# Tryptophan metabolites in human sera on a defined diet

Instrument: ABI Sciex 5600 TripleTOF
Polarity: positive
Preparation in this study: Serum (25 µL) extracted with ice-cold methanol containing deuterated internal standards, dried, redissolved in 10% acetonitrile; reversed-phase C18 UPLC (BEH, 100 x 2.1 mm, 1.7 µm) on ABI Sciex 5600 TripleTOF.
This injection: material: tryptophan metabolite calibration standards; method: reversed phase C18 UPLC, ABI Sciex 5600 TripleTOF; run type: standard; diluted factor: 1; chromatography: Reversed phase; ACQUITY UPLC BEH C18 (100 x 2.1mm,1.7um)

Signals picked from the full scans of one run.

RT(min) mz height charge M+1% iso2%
12.34 140.107 1.5e2 - - -
12.34 138.995 1.3e2 - - -
12.34 144.117 7.6e1 - - -
12.34 121.042 6.7e1 - - -
12.38 267.228 9.3e1 - - -
12.42 269.209 2.0e2 - - -
12.42 349.233 1.9e2 - - -
12.42 309.207 1.7e2 - - -
12.42 395.218 1.7e2 - - -
12.42 242.151 1.5e2 - - -
12.42 223.158 1.2e2 - - -
12.42 239.190 1.1e2 - - -
12.42 183.091 8.6e1 - - -
12.42 125.998 8.0e1 - - -
12.42 139.055 7.5e1 - - -
12.42 111.055 6.5e1 - - -
12.46 365.185 1.3e2 - - -
12.46 373.239 1.2e2 - - -
12.46 251.157 1.1e2 - - -
12.46 393.350 9.5e1 - - -
12.46 180.128 8.8e1 - - -
12.46 183.121 7.3e1 - - -
12.46 337.206 7.0e1 - - -
12.46 148.105 6.3e1 - - -
12.50 251.213 2.2e2 - - -
12.50 279.130 2.2e2 - - -
12.50 295.189 2.0e2 - - -
12.50 142.981 1.6e2 - - -
12.50 325.202 1.4e2 - - -
12.50 371.364 1.3e2 - - -
12.50 352.356 1.2e2 - - -
12.50 144.080 1.2e2 - - -
12.50 185.115 1.1e2 - - -
12.50 159.982 1.1e2 - - -
12.50 279.228 8.5e1 - - -
12.50 107.095 7.9e1 - - -
12.50 239.266 5.9e1 - - -
12.54 141.004 1.5e2 - - -
12.54 91.513 1.2e2 - - -
12.54 323.188 9.8e1 - - -
12.54 110.070 8.9e1 - - -
12.54 172.996 8.9e1 - - -
12.54 221.140 8.6e1 - - -
12.54 100.085 8.5e1 - - -
12.54 101.069 7.4e1 - - -
12.54 99.052 7.3e1 - - -
12.54 127.051 6.9e1 - - -
12.54 233.106 6.7e1 - - -
12.54 141.997 6.6e1 - - -
12.54 100.120 6.2e1 - - -
12.54 68.998 5.5e1 - - -
12.54 121.978 5.3e1 - - -
12.54 134.086 4.8e1 - - -
12.61 138.141 7.5e1 - - -
12.61 109.092 7.1e1 - - -
12.61 268.222 6.9e1 - - -
12.61 355.156 6.8e1 - - -
12.65 235.125 9.8e1 - - -
12.65 221.214 6.6e1 - - -
12.69 98.991 2.2e2 - - -
12.69 209.176 2.0e2 - - -
12.69 223.194 1.9e2 - - -
12.69 273.199 1.6e2 - - -
12.69 301.182 1.6e2 - - -
12.69 169.105 1.6e2 - - -
12.69 237.211 1.5e2 - - -
12.69 265.173 1.2e2 - - -
12.69 240.224 9.7e1 - - -
12.69 197.140 9.2e1 - - -
12.69 281.176 9.0e1 - - -
12.69 149.075 8.6e1 - - -
12.69 184.907 8.5e1 - - -
12.69 137.074 6.7e1 - - -
12.69 258.917 5.5e1 - - -
12.69 120.092 5.4e1 - - -
12.73 195.159 2.3e2 - - -
12.73 197.102 1.6e2 - - -
12.73 201.100 1.5e2 - - -
12.73 225.175 9.7e1 - - -
12.73 133.114 6.7e1 - - -
12.77 271.149 9.8e1 - - -
12.80 257.169 1.8e2 - - -
12.84 213.172 2.3e2 - - -
12.88 219.160 1.7e2 - - -
12.88 149.108 1.7e2 - - -
12.88 331.249 1.5e2 - - -
12.88 223.159 1.4e2 - - -
12.88 319.229 1.3e2 - - -
12.88 183.124 1.2e2 - - -
12.88 115.086 8.1e1 - - -
12.88 111.055 7.5e1 - - -
12.92 213.136 1.8e2 - - -
12.92 125.978 1.4e2 - - -
12.92 57.938 9.5e1 - - -
12.92 172.116 8.7e1 - - -
12.92 133.042 4.9e1 - - -
13.00 138.993 1.7e2 - - -
13.00 103.965 1.5e2 - - -
13.00 263.193 1.5e2 - - -
13.00 85.001 1.4e2 - - -
13.00 109.093 1.1e2 - - -
13.00 123.065 1.0e2 - - -
13.00 155.095 1.0e2 - - -
13.00 311.222 9.2e1 - - -
13.00 74.065 9.1e1 - - -
13.00 79.005 8.6e1 - - -
13.00 87.944 7.9e1 - - -
13.00 56.015 7.7e1 - - -
13.00 102.137 7.5e1 - - -
13.07 91.062 2.2e2 - - -
13.07 128.970 2.2e2 - - -
13.07 70.996 2.1e2 - - -
13.07 419.372 2.0e2 - - -
13.07 309.242 1.7e2 - - -
13.07 307.189 1.6e2 - - -
13.07 191.201 1.6e2 - - -
13.07 85.947 1.6e2 - - -
13.07 135.130 1.5e2 - - -
13.07 153.143 1.5e2 - - -
13.07 125.106 1.4e2 - - -
13.07 327.121 1.2e2 - - -
13.07 207.124 1.2e2 - - -
13.07 229.167 1.1e2 - - -
13.07 215.117 1.0e2 - - -
13.07 97.072 9.9e1 - - -
13.07 185.005 8.9e1 - - -
13.07 178.142 8.3e1 - - -
13.07 144.081 8.2e1 - - -
13.07 171.160 8.1e1 - - -
13.07 351.352 7.9e1 - - -
13.07 126.068 6.9e1 - - -
13.11 270.313 1.6e2 - - -
13.11 253.136 1.2e2 - - -
13.11 239.155 1.0e2 - - -
13.11 139.054 1.0e2 - - -
13.11 280.197 9.7e1 - - -
13.11 189.076 7.9e1 - - -
13.11 233.181 6.9e1 - - -
13.15 383.350 2.1e2 - - -
13.15 295.188 1.3e2 - - -
13.15 315.218 1.3e2 - - -
13.15 307.262 1.0e2 - - -
13.19 140.083 2.3e2 - - -
13.19 234.120 2.3e2 - - -
13.19 211.194 2.3e2 - - -
13.19 395.220 2.2e2 - - -
13.19 109.111 2.2e2 - - -
13.19 323.190 2.2e2 - - -
13.19 193.143 2.2e2 - - -
13.19 207.161 2.1e2 - - -
13.19 311.184 2.1e2 - - -
13.19 293.209 2.0e2 - - -
13.19 409.275 2.0e2 - - -
13.19 329.050 2.0e2 - - -
13.19 351.294 2.0e2 - - -
13.19 300.183 2.0e2 - - -
13.19 243.911 1.9e2 - - -
13.19 226.208 1.9e2 - - -
13.19 101.972 1.8e2 - - -
13.19 425.269 1.8e2 - - -
13.19 183.124 1.8e2 - - -
13.19 267.153 1.8e2 - - -
13.19 171.100 1.8e2 - - -
13.19 227.156 1.7e2 - - -
13.19 241.133 1.7e2 - - -
13.19 140.002 1.7e2 - - -
13.19 267.190 1.6e2 - - -
13.19 347.264 1.6e2 - - -
13.19 141.009 1.6e2 - - -
13.19 203.076 1.5e2 - - -
13.19 186.242 1.5e2 - - -
13.19 341.202 1.4e2 - - -
13.19 209.104 1.3e2 - - -
13.19 94.073 1.3e2 - - -
13.19 217.182 1.3e2 - - -
13.19 111.091 1.2e2 - - -
13.19 225.211 1.2e2 - - -
13.19 183.194 1.2e2 - - -
13.19 150.042 1.2e2 - - -
13.19 271.221 1.2e2 - - -
13.19 109.075 1.2e2 - - -
13.19 429.296 1.1e2 - - -
13.19 121.040 1.1e2 - - -
13.19 177.128 1.1e2 - - -
13.19 101.069 1.1e2 - - -
13.19 355.156 1.0e2 - - -
13.19 179.089 9.9e1 - - -
13.19 255.263 9.7e1 - - -
13.19 141.997 9.4e1 - - -
13.19 135.057 9.2e1 - - -
13.19 133.077 9.1e1 - - -
13.19 123.129 9.1e1 - - -
13.19 385.233 8.2e1 - - -
13.19 137.110 8.0e1 - - -
13.23 327.253 1.4e2 - - -
13.23 321.243 1.1e2 - - -
13.23 333.251 7.8e1 - - -
13.23 134.084 5.3e1 - - -
13.23 80.948 5.0e1 - - -
13.26 222.179 7.1e1 - - -
